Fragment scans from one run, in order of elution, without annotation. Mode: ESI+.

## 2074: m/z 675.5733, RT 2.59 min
184.079:999
675.575:92

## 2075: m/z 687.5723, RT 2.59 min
184.081:999
657.553:23
675.572:162

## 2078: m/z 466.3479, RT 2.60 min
60.086:83
76.074:83
86.099:249
104.111:999
125.005:249
130.928:83
166.066:83
179.119:83
181.028:166
184.083:332
229.274:83
240.116:166
265.964:83
312.338:166

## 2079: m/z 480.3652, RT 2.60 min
60.080:11
71.076:9
86.100:56
97.106:7
104.109:241
125.003:43
166.073:9
181.031:48
184.077:68
240.107:84
339.269:13
466.343:16
480.365:999

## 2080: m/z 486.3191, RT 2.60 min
86.097:31
104.112:61
166.066:31
181.029:31
184.087:46
202.981:31
240.103:46
480.362:999
486.322:95

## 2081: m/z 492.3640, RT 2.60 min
76.879:178
86.080:178
91.037:178
93.065:178
104.118:178
138.878:178
163.873:178
184.085:178
186.958:178
240.109:356
320.351:356
436.221:356
474.482:356
492.366:999

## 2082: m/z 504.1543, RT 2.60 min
104.112:199
151.055:715
185.047:199
217.013:199
228.052:298
258.061:298
311.080:497
339.073:904
367.072:199
384.091:999
412.090:398
414.107:199
442.108:199
487.125:199

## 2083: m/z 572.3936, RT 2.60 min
49.987:73
141.940:73
145.136:73
151.053:146
184.077:999
185.053:73
186.081:220
193.179:73
194.161:73
339.070:73
340.720:73
359.398:73
504.363:146
572.390:146

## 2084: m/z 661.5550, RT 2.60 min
49.080:31
86.097:62
125.003:31
161.834:31
184.081:999
192.219:31
217.844:31
229.902:31
275.234:31
277.184:31
372.303:31
439.076:31
489.482:31
661.552:195

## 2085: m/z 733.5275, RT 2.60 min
86.099:23
125.001:23
184.079:999
185.081:125
495.339:23
661.542:23

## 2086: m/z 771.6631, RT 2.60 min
54.013:46
123.129:46
126.902:46
153.084:46
161.100:46
184.081:451
185.079:93
186.090:93
274.845:46
309.224:46
344.761:46
497.973:93
733.582:999
771.667:185

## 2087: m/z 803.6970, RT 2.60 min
77.871:135
86.069:135
95.092:135
160.012:135
183.211:269
184.077:999
221.244:135
267.945:135
453.220:135
507.040:135
569.284:135
585.166:135
785.695:269
803.689:772

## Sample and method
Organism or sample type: Homo sapiens
MS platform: ABI Sciex 6600 TripleTOF
Preparation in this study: Cells extracted with acetonitrile:methanol:water 2:2:1 with labeled internal standards, homogenized, sonicated, dried, reconstituted in 50% acetonitrile; HILIC (BEH Amide) UPLC with TripleTOF 6600 IDA, positive mode.
Genotype: wild type
Material: breast cancer cells
Strain: MCF-7
This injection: chromatography: Reversed phase; ACQUITY UPLC BEH Amide (100 x 2.1mm,1.7um)
Project: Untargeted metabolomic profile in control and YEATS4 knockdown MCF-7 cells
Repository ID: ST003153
